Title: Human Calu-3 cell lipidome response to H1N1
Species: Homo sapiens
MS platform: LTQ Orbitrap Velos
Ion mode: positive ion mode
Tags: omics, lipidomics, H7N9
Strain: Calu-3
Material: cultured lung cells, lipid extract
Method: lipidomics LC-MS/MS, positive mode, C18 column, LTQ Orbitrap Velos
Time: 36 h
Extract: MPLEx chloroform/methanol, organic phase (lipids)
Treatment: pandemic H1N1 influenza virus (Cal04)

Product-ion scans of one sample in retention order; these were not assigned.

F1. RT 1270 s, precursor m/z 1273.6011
525.1472:13; 581.2172:43; 637.2731:100; 945.2555:2; 1166.5371:2; 1192.3231:2; 1251.9706:2

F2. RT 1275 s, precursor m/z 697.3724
136.8859:2; 197.0583:2; 268.1483:2; 295.8714:2; 393.0871:8; 469.0995:4; 525.1814:21; 581.2418:100; 637.3046:21; 659.2875:10

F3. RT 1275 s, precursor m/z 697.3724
491.3702:3; 573.3135:4; 612.5282:4; 637.4811:100; 638.6565:3; 654.2907:3; 659.3843:36; 660.3987:14; 670.4827:4; 697.3721:22

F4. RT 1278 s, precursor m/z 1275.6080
469.2876:4; 471.1496:2; 525.2286:12; 526.2194:27; 527.1014:6; 581.2435:54; 582.3173:39; 583.2867:16; 637.3473:85; 638.2703:100; 639.2678:64; 639.8722:6; 710.5826:3; 717.2599:5; 902.1852:2; 957.3881:4; 1064.6025:3; 1234.1954:4

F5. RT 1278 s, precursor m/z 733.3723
120.0511:4; 133.0860:4; 160.1930:4; 171.0042:4; 177.0809:3; 184.0728:100; 185.0765:11; 196.0596:4; 205.7850:3; 271.9077:3; 454.0866:5; 469.0903:10; 470.1068:5; 491.8203:4; 504.1299:4; 525.1624:7; 526.1590:6; 547.3621:4; 581.2300:9; 598.6116:4; 618.1773:4; 722.3160:4

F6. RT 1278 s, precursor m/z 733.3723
170.1158:78; 171.1684:13; 214.2633:39; 279.2894:16; 385.3597:20; 397.9978:35; 399.0603:12; 459.0547:17; 474.9732:30; 480.1983:47; 531.5309:59; 553.6217:38; 561.3993:13; 582.1378:25; 641.3234:63; 652.5653:100; 656.1351:47; 692.2083:74; 697.3993:32; 698.4283:32; 714.2404:64; 716.3069:77

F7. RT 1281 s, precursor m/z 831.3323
267.2120:34; 297.2589:18; 361.9374:30; 370.8413:19; 392.3612:21; 429.9543:30; 433.4132:27; 481.3515:18; 518.3541:44; 644.0922:33; 655.8739:33; 680.0684:29; 704.8837:71; 729.5571:50; 733.6561:36; 738.8237:21; 774.9410:20; 785.3794:17; 789.4713:52; 791.0956:33; 813.2212:100; 821.3221:64

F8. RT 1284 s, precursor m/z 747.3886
184.0089:64; 241.8481:12; 290.7744:15; 361.0072:10; 365.7244:10; 393.4403:12; 463.3448:46; 476.1846:24; 584.1650:15; 591.4828:13; 597.5410:23; 648.3461:23; 659.2570:17; 660.4054:21; 662.2761:100; 702.3740:11; 713.4719:29; 717.2771:100; 720.3198:37; 728.6282:16; 729.5295:24; 735.7982:10

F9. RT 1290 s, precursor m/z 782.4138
157.0209:8; 191.8999:12; 279.3447:6; 308.2501:6; 311.2857:37; 325.1269:8; 389.9801:20; 526.5937:11; 577.4598:24; 580.4291:6; 605.8000:6; 623.9440:10; 688.0892:12; 699.1500:67; 722.3600:15; 723.6648:100; 725.8649:21; 737.4391:6; 748.9368:21; 757.4786:25; 764.3627:44; 776.2777:33

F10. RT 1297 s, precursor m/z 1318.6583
425.3611:16; 438.7870:11; 624.6307:34; 681.0883:29; 681.7174:11; 722.2224:14; 807.7677:17; 924.5201:20; 933.9343:13; 1009.3453:21; 1042.6173:12; 1047.0863:16; 1163.6394:11; 1195.5039:13; 1253.3367:18; 1258.4264:44; 1261.4993:17; 1273.3385:19; 1278.4098:22; 1280.9708:38; 1296.4309:41; 1300.8875:100

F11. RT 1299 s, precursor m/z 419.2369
205.1420:20; 297.1198:39; 327.2706:37; 345.3422:36; 349.0395:27; 363.1931:100; 375.8442:15; 386.9039:28; 401.3315:87

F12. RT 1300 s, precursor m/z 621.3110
297.1039:4; 353.1531:67; 509.1758:6; 565.2573:100

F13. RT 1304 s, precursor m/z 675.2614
184.0731:7; 507.1473:12; 559.2966:3; 563.2100:100; 601.3489:7; 619.2728:25; 675.2620:13

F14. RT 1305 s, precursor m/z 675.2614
327.1629:4; 381.3609:4; 410.0203:6; 515.6534:5; 530.6058:4; 545.5317:5; 546.3898:3; 552.3680:3; 560.3299:4; 563.3429:5; 595.6218:4; 600.4026:11; 602.0975:5; 615.4026:11; 616.5350:3; 619.3712:100; 620.4822:4; 631.3604:3; 646.9939:6; 656.6072:4; 657.5225:28; 658.3398:9

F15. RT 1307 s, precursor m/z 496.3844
184.0316:5; 435.2435:9; 436.2837:4; 478.4087:21; 479.3860:100; 479.9957:4; 487.8756:4

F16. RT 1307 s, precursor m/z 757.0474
94.0062:6; 95.9934:5; 127.9579:6; 130.0787:6; 144.9126:7; 146.9823:12; 172.1819:6; 176.1968:6; 184.0731:78; 273.1996:6; 372.7773:6; 462.3462:5; 525.1558:8; 625.5742:6; 628.6544:6; 659.2849:8; 757.0468:100

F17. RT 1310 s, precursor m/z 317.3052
74.9902:4; 93.0210:19; 97.9972:4; 129.0146:4; 141.1410:4; 167.0869:7; 175.0463:6; 205.1188:5; 209.0287:4; 213.0783:5; 213.9712:5; 215.1895:10; 243.2076:4; 257.0906:8; 259.2900:4; 261.1444:5; 269.1695:4; 271.1476:20; 275.2643:4; 285.2879:4; 299.1765:100; 300.1364:5

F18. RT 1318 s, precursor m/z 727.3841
501.4419:4; 613.3506:2; 619.2746:2; 628.6311:5; 629.6295:4; 642.1423:2; 667.4525:12; 668.4563:2; 669.3666:100; 691.0709:3; 700.2704:4; 701.2267:3; 708.7484:8; 709.4915:13; 710.5211:2

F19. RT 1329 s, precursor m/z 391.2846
113.0658:28; 148.9965:83; 166.9996:17; 177.1458:2; 195.1773:8; 251.0128:59; 261.0895:25; 279.1218:100; 331.1248:3; 373.2703:9

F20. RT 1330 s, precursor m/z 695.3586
283.2263:8; 441.3332:12; 534.8026:7; 539.3025:7; 561.2866:7; 593.1384:14; 597.6644:17; 610.1400:25; 611.7769:9; 621.0189:11; 622.0930:7; 622.9047:9; 635.3361:100; 639.4182:7; 651.3219:8; 655.9337:11; 659.2789:12; 663.2225:10; 665.8038:22; 668.5217:8; 677.5212:49; 678.6976:10

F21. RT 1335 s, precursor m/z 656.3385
181.1065:8; 306.2200:6; 372.1482:19; 400.0403:9; 418.5064:8; 469.2398:9; 526.4785:8; 537.5585:6; 559.3314:18; 570.9686:40; 582.5071:15; 594.4698:9; 597.3002:19; 598.5623:7; 599.3983:27; 600.3641:18; 610.4078:8; 620.3121:9; 628.7556:21; 638.3763:100; 639.4680:49; 647.4506:8

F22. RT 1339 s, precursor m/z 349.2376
85.0831:8; 141.1622:5; 149.0136:12; 159.2078:6; 187.0603:9; 191.0724:8; 223.1293:12; 233.2799:17; 246.8357:9; 260.9745:25; 275.0451:9; 281.2866:7; 285.9679:8; 289.1825:32; 290.2061:12; 293.2101:6; 299.3077:18; 307.2323:21; 321.2768:6; 331.2403:100; 332.2708:14; 338.3169:6

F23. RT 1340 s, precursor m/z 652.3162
171.0519:3; 184.0819:6; 441.2242:2; 463.5347:3; 482.2319:3; 567.1198:4; 592.2547:3; 596.2732:9; 608.1628:2; 616.3289:3; 623.8035:3; 635.1821:100; 643.4570:2

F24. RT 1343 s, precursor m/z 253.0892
113.0439:4; 133.0819:4; 139.1756:4; 141.1711:3; 143.1601:3; 147.1300:10; 151.0912:8; 169.0584:8; 175.0879:12; 177.0815:14; 178.9957:7; 181.1057:3; 183.2070:2; 193.0032:37; 195.1025:35; 197.1594:12; 207.2468:13; 209.0537:6; 210.9837:83; 217.1860:22; 235.2451:100; 236.1421:5

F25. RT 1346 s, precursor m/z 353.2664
109.0615:52; 123.0775:62; 125.0888:22; 127.1234:23; 137.1230:30; 149.1714:13; 151.0739:100; 165.1595:45; 177.1491:17; 179.0632:37; 191.2389:50; 193.2432:74; 205.1674:9; 221.2040:11; 233.2871:28; 247.2573:22; 291.3089:11; 293.2640:10; 309.3384:23; 317.3669:86; 335.2831:81; 336.2344:10

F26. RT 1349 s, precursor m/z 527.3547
327.1973:5; 328.3265:5; 421.2670:5; 465.1410:8; 466.2347:45; 467.2072:17; 469.2054:5; 470.1386:6; 471.1916:13; 509.3260:100; 510.4176:38; 518.6133:11

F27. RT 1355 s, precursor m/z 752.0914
106.8752:2; 115.0753:51; 129.9039:3; 143.0701:100; 171.0648:28; 184.0726:14; 298.3712:3; 421.2245:5; 523.7336:3; 553.3428:3; 562.2491:7; 590.2037:3; 593.3268:11; 629.5328:3; 643.5847:3; 647.0429:8; 653.4935:24; 654.4909:6

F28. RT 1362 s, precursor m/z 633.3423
195.0209:3; 277.3028:3; 371.0543:3; 433.1179:3; 457.4356:2; 461.3770:3; 499.3369:2; 548.5052:6; 551.1284:3; 572.2031:5; 573.4644:10; 575.3583:3; 583.4319:3; 587.4822:3; 601.6752:2; 603.5827:3; 613.5306:2; 614.5741:2; 615.3667:17; 616.1752:6; 624.5710:4; 633.3381:100

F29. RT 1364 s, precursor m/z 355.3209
104.0737:8; 109.0518:35; 127.0192:32; 169.0850:4; 175.1965:4; 176.1943:5; 196.8484:6; 199.1161:5; 217.0197:5; 223.0005:4; 233.1631:4; 255.1786:11; 267.0160:40; 281.2655:5; 295.1871:100; 296.3221:20; 299.1217:11; 302.3428:4; 320.3203:4; 323.2875:7; 337.2855:96; 338.3148:21

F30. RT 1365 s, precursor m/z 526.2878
104.1070:6; 133.0859:3; 167.9796:21; 184.0731:9; 185.0763:3; 186.0775:3; 465.2345:88; 470.1202:6; 483.2434:2; 526.2877:100

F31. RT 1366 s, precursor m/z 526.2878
167.9016:3; 327.2452:2; 341.2549:2; 465.2032:100; 465.9208:5; 470.1121:5; 507.3742:3; 508.3193:22; 509.3557:8; 517.8349:3

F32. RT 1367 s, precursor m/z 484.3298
227.1544:3; 341.2906:5; 342.3349:4; 343.2862:18; 423.3535:3; 464.3658:3; 465.5279:2; 466.3735:100; 467.3726:8

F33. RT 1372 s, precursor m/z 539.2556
131.0002:3; 158.9854:37; 174.9540:11; 231.0306:29; 253.0229:17; 287.0491:3; 483.1865:100; 522.2659:2

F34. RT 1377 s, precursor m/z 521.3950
269.1572:7; 295.2259:14; 297.1080:7; 309.2624:8; 313.1893:12; 321.2112:8; 323.1922:7; 327.1830:11; 399.2870:8; 417.3120:9; 425.2163:9; 433.3993:8; 460.0749:27; 461.2197:47; 462.2230:15; 477.4534:16; 478.3639:14; 479.2950:9; 485.4817:10; 503.3611:100; 504.3981:57; 512.9545:21

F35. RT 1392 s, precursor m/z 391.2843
71.0563:7; 113.0478:26; 148.9391:77; 166.9577:18; 251.0432:19; 260.9727:25; 279.0924:100; 373.2629:9

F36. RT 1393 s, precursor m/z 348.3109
133.8443:18; 136.0614:100; 175.9153:20; 204.1116:14; 261.0376:27; 305.0262:60

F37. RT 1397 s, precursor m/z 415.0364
273.1656:5; 288.2567:4; 301.1339:3; 302.2713:3; 311.3871:14; 312.2592:4; 313.2741:3; 317.0170:3; 326.9975:100; 329.9224:4; 337.3031:5; 341.1301:5; 345.1304:3; 350.3562:4; 351.4365:11; 355.2228:26; 357.2083:4; 372.1879:4; 378.2828:4; 387.3510:3; 397.2761:29; 406.3403:4

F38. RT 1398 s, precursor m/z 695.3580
184.1036:22; 431.5175:21; 439.2964:28; 537.4807:21; 539.3201:31; 597.4741:21; 610.3176:30; 620.3088:28; 621.8353:53; 622.5093:25; 635.4017:36; 637.1567:50; 639.2708:32; 651.2874:29; 657.1533:25; 659.4296:59; 660.7184:24; 664.6423:36; 677.2672:91; 678.1851:59; 686.5656:100; 689.4308:20

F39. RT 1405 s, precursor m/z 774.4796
183.9662:100; 339.3293:7; 353.3429:6; 493.1857:9; 523.5251:8; 578.5637:5; 589.5507:12; 600.1985:8; 613.1743:7; 615.5248:6; 676.5548:10; 687.1906:6; 689.5920:7; 711.3026:5; 714.7460:9; 718.6387:6; 732.3525:11; 738.6150:9; 752.6418:5; 756.5536:35; 757.4559:22; 759.3724:5

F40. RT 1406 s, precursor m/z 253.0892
111.1384:8; 123.0548:4; 139.1538:4; 141.1745:4; 150.9796:9; 153.0317:2; 155.0475:3; 169.0281:9; 171.1471:5; 174.9450:6; 177.0261:12; 179.0953:3; 192.9935:33; 195.0024:48; 196.0637:3; 197.0892:4; 207.1584:14; 210.9551:68; 217.1440:16; 225.1683:6; 235.0845:100; 236.1799:8

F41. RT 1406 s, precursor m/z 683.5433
133.0862:6; 149.0447:18; 221.0839:42; 225.0420:21; 239.0944:15; 257.3161:5; 281.0516:13; 285.0105:10; 297.8206:6; 299.0613:10; 307.0750:5; 341.0172:60; 355.0692:80; 359.0275:100; 376.3879:5; 400.9841:8; 411.7371:5; 418.9899:6; 429.0876:88; 475.0035:7; 570.3884:6; 627.2952:6

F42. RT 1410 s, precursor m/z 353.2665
95.0911:6; 123.1263:13; 137.0965:6; 151.1842:35; 165.1446:24; 179.1987:6; 191.2367:12; 192.9589:8; 223.1049:7; 225.2467:9; 233.2555:19; 249.2990:6; 275.2394:7; 277.1214:7; 279.2835:7; 293.1628:30; 295.2271:10; 307.3214:10; 311.1401:7; 317.2843:28; 335.3441:100; 336.3318:21

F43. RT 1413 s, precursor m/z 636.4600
183.9516:100; 301.2511:4; 353.2383:4; 354.1782:4; 551.2255:2; 562.9422:2; 580.7009:2; 581.3068:30; 618.2482:7; 619.2806:8

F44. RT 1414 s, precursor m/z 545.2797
106.0806:41; 127.9464:32; 127.9514:32; 164.9178:45; 180.0254:35; 184.0724:50; 239.8074:36; 268.2984:35; 288.9839:48; 320.8257:48; 335.1676:40; 356.1198:100; 418.2657:44; 451.2080:41; 543.1016:42

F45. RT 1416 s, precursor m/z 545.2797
435.1587:100; 485.3309:3; 486.2940:2; 487.2653:6; 509.3120:2; 527.3909:8; 528.3299:5

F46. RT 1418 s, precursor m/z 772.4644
183.9658:100; 301.3590:13; 337.0960:10; 383.9882:8; 486.0196:10; 500.1339:8; 508.3907:8; 554.3600:24; 565.8574:13; 624.3127:17; 650.1942:9; 669.2964:8; 674.6279:10; 685.5187:10; 712.3774:20; 713.6276:21; 714.8142:13; 727.6869:11; 728.7656:15; 744.5079:43; 754.6637:47; 755.6567:46

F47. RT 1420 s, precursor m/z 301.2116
109.0921:6; 157.0954:5; 227.1947:6; 231.2787:9; 240.2559:55; 243.1910:6; 245.2404:28; 253.2640:5; 255.2596:29; 257.1123:6; 259.0927:26; 265.3104:5; 268.1973:6; 269.1750:6; 273.2627:10; 283.1948:100; 284.2419:22; 286.3493:4

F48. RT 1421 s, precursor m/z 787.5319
124.9992:2; 184.0727:100; 185.0767:12; 503.1578:6; 689.4523:2

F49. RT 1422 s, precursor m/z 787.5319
184.0490:52; 312.3105:9; 350.0662:13; 411.3666:9; 423.1532:32; 503.0745:15; 504.7711:9; 568.2059:9; 569.4546:97; 594.3859:10; 634.2758:9; 641.4387:9; 686.2814:11; 688.5422:13; 689.3400:28; 705.3707:12; 727.6344:33; 728.3529:10; 743.4955:12; 744.4930:11; 769.3566:100; 770.8226:24

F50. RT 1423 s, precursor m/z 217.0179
113.9153:3; 115.0761:7; 119.0739:4; 124.9759:3; 146.9232:4; 155.1244:39; 156.1985:4; 157.0458:100; 157.9609:21; 161.0692:3; 173.0641:25; 175.0579:8; 175.9095:8; 180.9798:3; 189.1525:3; 199.1194:52

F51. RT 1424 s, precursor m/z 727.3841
295.0784:6; 420.1621:5; 471.2758:11; 571.0022:5; 587.2501:7; 607.6152:4; 621.6119:4; 628.4860:4; 629.6363:4; 638.5573:9; 651.4332:5; 667.3986:43; 668.5287:41; 669.6301:100; 683.5371:4; 691.2247:5; 695.3496:4; 705.0656:4; 708.8113:12; 709.6077:30; 710.6233:12; 717.9736:7

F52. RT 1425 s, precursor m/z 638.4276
90.0415:4; 106.8751:5; 160.9037:4; 184.0729:14; 185.0767:5; 202.0423:4; 301.2106:15; 318.9203:5; 363.6844:5; 380.3166:21; 394.0881:9; 395.1003:7; 429.9835:4; 451.3856:4; 460.1091:4; 470.1195:5; 471.1112:4; 526.1816:15; 527.1844:33; 582.2462:26; 583.2471:100; 616.0469:4

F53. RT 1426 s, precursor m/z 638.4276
312.3040:4; 380.3257:9; 383.2565:6; 439.3423:5; 451.3974:2; 527.4258:5; 579.3991:4; 581.3904:6; 582.3317:17; 583.2908:100; 621.4535:12; 622.6324:2

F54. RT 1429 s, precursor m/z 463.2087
207.9750:3; 208.9834:5; 223.9776:10; 224.9783:100; 459.1766:6; 461.1924:23; 463.2083:46

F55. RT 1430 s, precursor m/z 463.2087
185.0008:3; 207.0713:3; 301.2666:5; 335.2303:3; 343.2345:5; 403.2809:7; 404.1163:4; 405.2968:8; 406.1926:3; 415.2354:3; 421.1833:7; 426.8027:3; 432.2245:10; 433.3009:4; 435.3975:3; 443.3139:4; 444.6720:15; 445.4905:27; 446.3776:13; 459.2452:7; 460.2520:12; 461.2432:100

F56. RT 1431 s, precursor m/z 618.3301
278.7947:40; 291.0950:34; 370.1947:48; 389.9368:19; 394.1291:48; 400.2546:61; 415.3977:26; 428.3300:29; 435.3198:20; 470.3580:33; 476.4550:26; 477.4928:36; 513.3555:23; 520.4183:19; 531.4871:51; 534.3384:40; 536.9066:50; 544.8080:41; 556.5208:49; 557.5066:20; 574.0930:100; 576.1571:51

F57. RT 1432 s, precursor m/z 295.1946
85.0995:3; 137.1102:5; 165.1066:2; 183.0497:6; 207.2071:3; 217.1780:6; 220.2362:4; 221.2012:8; 233.2279:2; 234.0981:3; 235.1624:8; 237.1572:9; 239.1620:10; 249.2823:10; 251.1315:5; 253.2772:12; 259.2195:18; 260.2697:5; 263.2600:10; 267.2100:6; 277.2248:100; 278.2582:12

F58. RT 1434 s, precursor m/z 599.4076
186.9585:3; 219.1739:88; 220.1773:100; 221.1803:37; 344.1548:3; 424.3112:2

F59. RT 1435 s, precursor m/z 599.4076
219.0805:93; 220.0680:100; 221.1119:46; 325.0886:3; 343.1748:3; 353.2900:3; 452.3924:12; 475.4252:6; 511.4052:2; 512.4426:3; 525.3550:4; 526.3019:7; 539.3499:10; 541.3305:6; 543.2844:8; 555.4082:5; 557.1745:4; 564.4512:6; 567.3735:3; 580.5018:6; 581.4073:20; 582.3568:51

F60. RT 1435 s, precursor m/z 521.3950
117.0701:8; 133.0865:4; 134.0947:2; 164.9198:7; 221.9915:11; 222.9755:23; 223.9780:18; 247.9717:7; 264.0198:6; 265.0192:100; 327.3084:3; 368.3241:3; 398.8151:3; 431.0446:7; 459.1879:5; 460.1946:10; 461.2061:18; 462.2072:36; 475.0143:2; 491.7917:3; 503.4542:3; 521.3950:4

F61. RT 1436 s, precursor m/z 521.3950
198.1201:8; 241.2179:8; 265.0428:19; 361.1640:13; 374.9289:7; 385.4725:6; 401.3058:7; 403.3561:9; 408.9741:10; 416.8399:12; 439.5295:7; 460.1035:11; 461.2818:82; 462.2413:26; 463.3058:12; 465.2808:13; 467.5258:9; 471.3810:20; 475.5773:18; 477.1120:7; 503.5396:100; 504.3996:12

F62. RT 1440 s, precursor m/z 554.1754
199.1691:14; 227.2246:17; 283.2320:53; 295.2312:36; 296.2344:68; 297.2707:53; 326.1212:11; 425.5150:20; 435.5161:12; 463.4335:14; 491.1634:17; 492.2000:13; 493.6777:41; 496.2910:12; 497.4947:12; 509.2303:12; 510.4008:25; 533.0831:15; 535.4004:100; 536.3104:72; 537.3954:90; 545.3624:29

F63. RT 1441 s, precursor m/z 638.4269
158.0340:6; 184.0718:7; 283.2688:6; 353.1905:8; 354.1912:10; 376.8102:6; 398.6652:6; 463.3734:7; 525.1778:14; 526.1805:45; 581.2432:9; 582.2429:100; 626.8232:6
